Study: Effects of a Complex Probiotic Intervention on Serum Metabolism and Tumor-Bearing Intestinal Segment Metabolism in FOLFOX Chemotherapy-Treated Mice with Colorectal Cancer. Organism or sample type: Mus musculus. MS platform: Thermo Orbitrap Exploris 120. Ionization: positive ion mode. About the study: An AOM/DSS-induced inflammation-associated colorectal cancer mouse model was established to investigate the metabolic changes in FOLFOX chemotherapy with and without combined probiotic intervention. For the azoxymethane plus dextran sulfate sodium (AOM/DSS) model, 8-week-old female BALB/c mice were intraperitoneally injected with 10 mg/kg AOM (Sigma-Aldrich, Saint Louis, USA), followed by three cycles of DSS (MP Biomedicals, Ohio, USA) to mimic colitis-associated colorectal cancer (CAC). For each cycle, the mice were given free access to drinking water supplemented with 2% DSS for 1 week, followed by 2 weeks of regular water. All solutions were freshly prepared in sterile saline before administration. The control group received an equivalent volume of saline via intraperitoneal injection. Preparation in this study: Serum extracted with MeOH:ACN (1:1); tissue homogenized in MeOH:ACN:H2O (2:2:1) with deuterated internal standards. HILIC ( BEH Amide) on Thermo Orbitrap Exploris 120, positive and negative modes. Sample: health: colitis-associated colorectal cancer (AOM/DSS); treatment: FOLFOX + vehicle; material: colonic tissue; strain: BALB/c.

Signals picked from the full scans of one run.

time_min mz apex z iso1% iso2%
1.17 666.054 1.0e5 - - -
1.17 312.547 9.4e4 - - -
1.17 815.078 9.4e4 - - -
1.17 78.564 8.8e4 - - -
1.17 1117.579 8.8e4 1 84 -
1.17 474.552 8.3e4 - - -
1.17 567.074 8.2e4 - - -
1.18 552.059 1.1e6 - - -
1.18 554.056 1.0e6 1 50 34
1.18 444.056 1.0e6 1 23 -
1.18 553.058 9.8e5 - - -
1.18 1194.089 9.5e5 - - -
1.18 873.074 9.1e5 - - -
1.18 874.073 8.5e5 - - -
1.18 1196.086 8.2e5 1 22 57
1.18 872.076 8.1e5 - - -
1.18 658.066 8.1e5 - - -
1.18 448.050 8.0e5 - - -
1.18 497.059 7.9e5 1 7 -
1.18 875.071 7.8e5 1 71 -
1.18 1192.092 7.5e5 1 28 -
1.18 607.060 7.0e5 1 40 51
1.18 605.062 6.2e5 - - -
1.18 1190.095 5.4e5 1 24 -
1.18 871.077 4.6e5 - - -
1.18 550.062 4.6e5 - - -
1.18 606.061 4.4e5 - - -
1.18 395.047 4.1e5 - - -
1.18 344.041 3.5e5 - - -
1.18 389.056 3.3e5 - - -
1.18 450.047 3.1e5 - - -
1.18 603.066 3.1e5 1 58 -
1.18 664.057 3.0e5 - - -
1.18 232.044 2.8e5 - - -
1.18 870.079 2.7e5 - - -
1.18 418.553 2.5e5 - - -
1.18 1113.587 2.5e5 1 93 70
1.18 1188.098 2.3e5 - - -
1.18 817.075 2.1e5 - - -
1.18 878.067 2.0e5 1 44 -
1.18 980.079 1.9e5 1 82 -
1.18 472.555 1.7e5 - - -
1.18 1111.588 1.6e5 1 112 -
1.18 341.044 1.5e5 - - -
1.18 712.568 1.5e5 - - -
1.18 654.072 1.5e5 - - -
1.18 714.981 1.4e5 - - -
1.18 234.040 1.4e5 - - -
1.18 471.556 1.4e5 - - -
1.18 364.551 1.4e5 - - -
1.18 714.998 1.3e5 - - -
1.18 611.054 1.3e5 - - -
1.18 979.080 1.3e5 - - -
1.18 978.081 1.3e5 - - -
1.18 872.576 1.3e5 1 86 94
1.18 291.038 1.2e5 - - -
1.18 825.064 1.2e5 - - -
1.18 714.567 1.2e5 - - -
1.18 505.048 9.8e4 - - -
1.18 470.558 9.6e4 - - -
1.18 711.568 9.6e4 - - -
1.18 1033.081 9.4e4 1 95 72
1.18 610.184 9.2e4 - - -
1.18 558.051 9.1e4 - - -
1.18 257.113 9.0e4 - - -
1.18 366.549 8.8e4 - - -
1.18 1110.590 8.5e4 - - -
1.18 158.096 7.9e4 - - -
1.19 230.046 2.3e5 - - -
1.19 869.081 1.1e5 - - -
1.19 174.185 8.0e4 - - -
1.19 871.578 8.0e4 - - -
1.19 1186.100 8.0e4 - - -
1.19 563.522 7.9e4 - - -
1.20 419.552 2.1e5 - - -
1.20 392.051 9.0e4 - - -
1.21 71.037 1.5e5 - - -
1.23 173.085 1.6e5 - - -
1.23 116.143 1.6e5 - - -
1.25 181.037 1.0e6 - - -
1.25 227.970 1.7e5 - - -
1.25 211.996 1.4e5 - - -
1.25 88.063 1.1e5 - - -
1.25 141.067 9.2e4 - - -
1.26 733.996 1.1e6 - - -
1.26 735.993 8.6e5 - - -
1.26 743.095 7.4e5 - - -
1.26 737.990 5.6e5 - - -
1.26 718.021 5.5e5 - - -
1.26 115.063 4.7e5 - - -
1.26 745.092 4.5e5 - - -
1.26 119.035 4.5e5 - - -
1.26 358.979 2.6e5 - - -
1.26 722.016 2.4e5 - - -
1.26 168.051 2.4e5 - - -
1.26 261.088 2.4e5 - - -
1.26 154.072 2.2e5 - - -
1.26 739.987 2.2e5 - - -
1.26 343.005 1.9e5 - - -
1.26 366.081 1.8e5 - - -
1.26 360.976 1.7e5 - - -
1.26 439.143 1.7e5 - - -
1.26 747.089 1.5e5 - - -
1.26 345.002 1.4e5 - - -
1.26 368.078 1.4e5 - - -
1.26 207.071 1.3e5 - - -
1.26 195.149 1.2e5 - - -
1.26 110.035 1.2e5 - - -
1.26 243.944 1.0e5 - - -
1.26 724.012 1.0e5 - - -
1.26 205.075 1.0e5 - - -
1.26 341.008 1.0e5 - - -
1.26 183.996 1.0e5 - - -
1.26 199.970 9.9e4 - - -
1.26 510.452 9.1e4 - - -
1.26 364.084 8.5e4 - - -
1.26 571.461 8.1e4 - - -
1.27 295.066 1.1e6 - - -
1.27 282.982 5.4e5 - - -
1.27 210.134 5.4e5 - - -
1.27 267.008 4.0e5 - - -
1.27 156.984 3.8e5 - - -
1.27 218.081 3.6e5 - - -
1.27 200.078 3.3e5 - - -
1.27 724.527 3.2e5 1 53 26
1.27 740.085 2.7e5 - - -
1.27 212.957 2.6e5 - - -
1.27 738.087 2.2e5 - - -
1.27 750.542 2.0e5 1 42 -
1.27 193.144 1.8e5 - - -
1.27 251.101 1.7e5 - - -
1.27 183.101 1.6e5 - - -
1.27 762.027 1.5e5 - - -
1.27 752.558 1.5e5 - - -
1.27 175.999 1.5e5 - - -
1.27 277.062 1.5e5 - - -
1.27 231.091 1.3e5 - - -
1.27 760.031 1.2e5 - - -
1.27 198.010 1.2e5 - - -
1.27 804.551 1.2e5 1 77 -
1.27 764.523 1.1e5 - - -
1.27 176.070 1.1e5 - - -
1.27 235.094 1.0e5 - - -
1.27 340.941 9.5e4 - - -
1.27 848.556 9.3e4 - - -
1.27 198.149 8.2e4 - - -
1.28 279.170 7.1e5 1 19 -
1.28 181.009 5.7e5 - - -
1.28 235.107 5.4e5 - - -
1.28 196.983 5.0e5 - - -
1.28 152.022 5.0e5 - - -
1.28 136.048 4.6e5 - - -
1.28 248.124 4.1e5 - - -
1.28 286.080 3.1e5 - - -
1.28 748.527 2.4e5 1 51 -
1.28 236.018 1.8e5 - - -
1.28 251.996 1.8e5 - - -
1.28 832.583 1.6e5 - - -
1.28 190.061 1.5e5 - - -
1.28 162.074 1.5e5 - - -
1.28 572.334 1.4e5 - - -
1.28 796.524 1.3e5 - - -
1.28 508.436 1.2e5 - - -
1.28 772.525 1.1e5 - - -
1.28 484.436 1.1e5 - - -
1.28 820.525 1.1e5 - - -
1.28 774.542 1.1e5 - - -
1.28 152.983 1.0e5 - - -
1.28 352.165 9.4e4 - - -
1.28 216.159 9.3e4 - - -
1.28 822.538 8.2e4 - - -
1.28 636.423 8.0e4 - - -
1.29 129.066 8.6e5 - - -
1.29 240.095 2.0e5 - - -
1.29 233.092 1.8e5 - - -
1.29 256.069 1.8e5 - - -
1.29 195.099 1.1e5 - - -
1.29 154.980 9.6e4 - - -
1.29 139.086 8.0e4 - - -
1.30 80.948 3.5e5 - - -
1.30 558.319 3.2e5 - - -
1.30 504.405 3.2e5 1 35 -
1.30 153.040 2.1e5 - - -
1.30 220.096 2.0e5 - - -
1.30 137.060 1.9e5 - - -
1.30 269.088 1.5e5 - - -
1.30 218.113 1.5e5 - - -
1.30 209.165 9.8e4 - - -
1.31 371.167 6.6e5 1 13 -
1.31 394.147 1.3e5 - - -
1.31 466.389 1.1e5 - - -
1.31 792.551 8.4e4 - - -
1.32 258.108 7.7e5 1 10 -
1.32 96.922 5.2e5 - - -
1.32 482.422 4.9e5 1 32 -
1.32 296.064 2.2e5 - - -
1.32 280.090 2.0e5 - - -
1.32 120.028 7.8e4 - - -
1.33 112.896 4.2e5 - - -
1.33 554.255 3.9e5 1 26 -
1.33 561.357 3.2e5 1 33 -
1.33 377.230 2.3e5 - - -
1.33 652.338 2.1e5 - - -
1.33 498.288 2.0e5 - - -
1.33 98.919 1.8e5 - - -
1.33 114.892 1.4e5 - - -
1.33 337.237 1.4e5 - - -
1.33 319.227 1.2e5 - - -
1.33 393.204 1.2e5 - - -
1.33 241.129 1.1e5 - - -
1.33 550.350 1.1e5 - - -
1.33 400.306 1.1e5 - - -
1.33 583.339 1.1e5 - - -
1.33 464.284 1.0e5 - - -
1.33 599.313 9.4e4 - - -
1.33 556.302 7.9e4 - - -
1.35 554.288 6.7e5 1 33 -
1.35 538.281 4.9e5 1 32 -
1.35 516.299 4.3e5 1 31 -
1.35 480.278 2.9e5 1 27 -
1.35 576.237 1.6e5 - - -
1.35 560.263 1.4e5 - - -
1.35 576.270 1.2e5 - - -
1.35 228.159 1.1e5 - - -
1.35 170.092 9.2e4 - - -
1.35 399.212 8.6e4 - - -
1.35 592.210 8.5e4 - - -
1.35 388.243 8.3e4 - - -
1.36 139.050 9.4e5 - - -
1.36 343.295 6.5e5 1 24 -
1.36 121.039 2.2e5 - - -
1.37 341.243 9.6e5 1 19 -
1.37 514.283 6.0e5 1 32 -
1.37 386.301 2.6e5 - - -
1.37 552.269 2.3e5 1 26 -
1.37 568.243 2.1e5 - - -
1.37 379.199 1.3e5 - - -
1.37 650.322 1.1e5 - - -
1.37 581.325 1.0e5 - - -
1.37 295.238 1.0e5 - - -
1.37 206.117 8.4e4 - - -
1.37 257.067 8.0e4 - - -
1.37 323.232 8.0e4 - - -
1.38 536.265 6.0e5 1 27 -
1.38 480.405 5.4e5 1 29 -
1.38 552.239 4.6e5 1 35 -
1.38 559.342 2.8e5 1 29 -
1.38 330.111 2.3e5 - - -
1.38 574.221 2.3e5 - - -
1.38 363.225 1.7e5 - - -
1.38 548.335 1.4e5 - - -
1.38 558.247 1.3e5 - - -
1.38 274.093 1.1e5 - - -
1.38 259.107 1.0e5 - - -
1.38 590.195 9.7e4 - - -
1.38 496.272 9.3e4 - - -
1.38 464.373 8.7e4 - - -
1.38 248.149 8.5e4 - - -
1.38 399.296 7.8e4 - - -
1.39 476.373 1.3e6 1 30 -
1.39 456.405 1.3e6 1 31 5
1.39 258.145 7.4e5 1 13 -
1.39 296.100 2.7e5 - - -
1.39 478.390 2.5e5 1 35 -
1.39 297.126 1.4e5 - - -
1.39 227.139 1.2e5 - - -
1.40 508.303 9.0e5 1 28 -
1.40 162.066 4.7e5 - - -
1.40 337.085 2.1e5 - - -
1.40 280.126 1.9e5 - - -
1.40 524.335 8.4e4 - - -
1.41 472.342 1.1e6 1 33 -
1.41 159.017 1.2e5 - - -
1.41 546.259 1.1e5 - - -
1.43 127.073 1.0e5 - - -
1.44 291.049 1.3e6 1 10 7
1.44 275.075 7.4e5 1 10 -
1.44 253.093 3.4e5 - - -
1.44 226.082 3.1e5 - - -
1.44 416.301 2.9e5 - - -
1.44 257.124 1.2e5 - - -
1.44 757.555 8.4e4 - - -
1.44 264.038 8.1e4 - - -
1.45 353.232 1.1e6 1 20 -
1.45 506.288 4.9e5 1 30 -
1.45 442.389 4.3e5 1 27 -
1.45 393.225 3.6e5 1 20 -
1.45 409.199 3.5e5 1 27 -
1.45 474.358 2.4e5 1 33 -
1.45 192.076 1.6e5 - - -
1.45 231.076 1.2e5 - - -
1.45 185.071 9.6e4 - - -
1.45 380.261 8.7e4 - - -
1.46 190.050 4.6e5 - - -
1.46 440.373 3.3e5 1 26 -
1.46 317.153 2.1e5 - - -
1.46 780.550 1.6e5 - - -
1.46 289.150 1.1e5 - - -
1.46 178.061 9.2e4 - - -
1.46 528.269 8.6e4 - - -
1.47 470.326 3.1e5 1 33 -
1.47 622.408 2.3e5 1 32 -
1.47 260.053 1.2e5 - - -
1.47 369.116 1.0e5 - - -
1.47 112.087 8.7e4 - - -
1.47 482.288 8.7e4 - - -
1.48 450.358 1.1e6 1 31 -
1.48 220.044 3.6e5 - - -
1.48 236.018 3.1e5 - - -
1.48 203.015 2.8e5 - - -
1.48 156.040 2.6e5 - - -
1.48 218.989 2.3e5 - - -
1.48 244.079 2.0e5 - - -
1.48 75.055 1.8e5 - - -
1.48 377.965 1.5e5 - - -
1.48 74.094 1.3e5 - - -
1.48 798.539 1.3e5 - - -
1.48 82.945 1.2e5 - - -
1.48 369.094 8.1e4 - - -
1.49 361.992 3.2e5 - - -
1.49 346.018 1.9e5 - - -
1.49 285.043 1.4e5 - - -
1.49 756.552 1.4e5 - - -
1.49 258.024 1.3e5 - - -
1.49 263.103 1.2e5 - - -
1.49 331.161 8.2e4 - - -
1.50 105.066 1.9e5 - - -
1.50 175.954 1.2e5 - - -
1.50 150.076 9.5e4 - - -
1.50 238.025 8.2e4 - - -
1.52 446.326 3.5e5 1 28 -
1.52 178.071 3.5e5 - - -
1.52 346.118 1.3e5 - - -
1.52 204.077 1.2e5 - - -
1.52 381.264 1.1e5 - - -
1.52 194.066 8.5e4 - - -
1.53 358.277 1.8e5 - - -
1.53 353.133 1.1e5 - - -
1.53 181.899 1.0e5 - - -
1.53 98.071 9.0e4 - - -
1.53 337.237 8.2e4 - - -
1.54 265.154 5.4e5 1 14 -
1.54 126.127 8.0e4 - - -
1.55 533.325 1.1e6 1 30 -
1.55 480.277 5.6e5 1 28 -
1.55 538.281 4.2e5 1 38 -
1.55 516.299 3.8e5 1 36 -
1.55 554.254 3.7e5 1 30 -
1.55 412.342 2.3e5 1 29 -
1.55 561.356 1.6e5 - - -
1.55 376.189 1.2e5 - - -
1.55 592.210 9.0e4 - - -
1.56 263.142 4.4e5 - - -
1.56 271.092 2.7e5 - - -
1.56 576.237 1.8e5 - - -
1.56 365.134 1.8e5 - - -
1.56 560.264 1.2e5 - - -
1.56 583.339 8.0e4 - - -
1.57 185.963 4.2e5 - - -
1.57 201.937 4.1e5 - - -
1.57 807.636 3.4e5 1 53 -
1.57 356.262 2.5e5 - - -
1.57 217.911 2.4e5 - - -
1.57 594.376 2.2e5 1 34 -
1.57 123.988 1.8e5 - - -
1.57 204.995 1.1e5 - - -
1.57 286.914 8.0e4 - - -
1.58 336.101 3.7e5 - - -
1.58 422.325 3.1e5 1 27 -
1.58 210.079 2.4e5 - - -
1.58 244.190 1.8e5 - - -
1.58 318.181 1.6e5 - - -
1.58 438.297 1.1e5 - - -
1.58 85.029 9.8e4 - - -
1.58 702.542 9.5e4 - - -
1.59 835.665 6.3e5 1 54 16
1.59 851.639 3.6e5 1 53 -
1.59 225.090 2.8e5 - - -
1.59 158.972 2.0e5 - - -
1.59 246.123 1.6e5 - - -
1.59 245.034 1.6e5 - - -
1.59 229.061 1.4e5 - - -
1.59 90.410 1.2e5 - - -
1.59 160.060 1.2e5 - - -
1.59 302.888 8.7e4 - - -
1.59 227.175 8.2e4 - - -
1.61 809.652 7.8e5 1 49 -
1.61 833.650 5.6e5 1 52 -
1.61 849.624 3.3e5 1 62 -
1.61 182.048 3.3e5 - - -
1.61 186.112 2.1e5 - - -
1.61 799.669 1.9e5 1 54 -
1.61 219.076 1.4e5 - - -
1.61 90.186 1.3e5 - - -
1.61 384.310 1.3e5 - - -
1.61 330.012 1.0e5 - - -
1.61 608.392 9.3e4 - - -
1.61 580.361 9.2e4 - - -
1.61 264.070 8.5e4 - - -
1.62 312.130 5.9e5 - - -
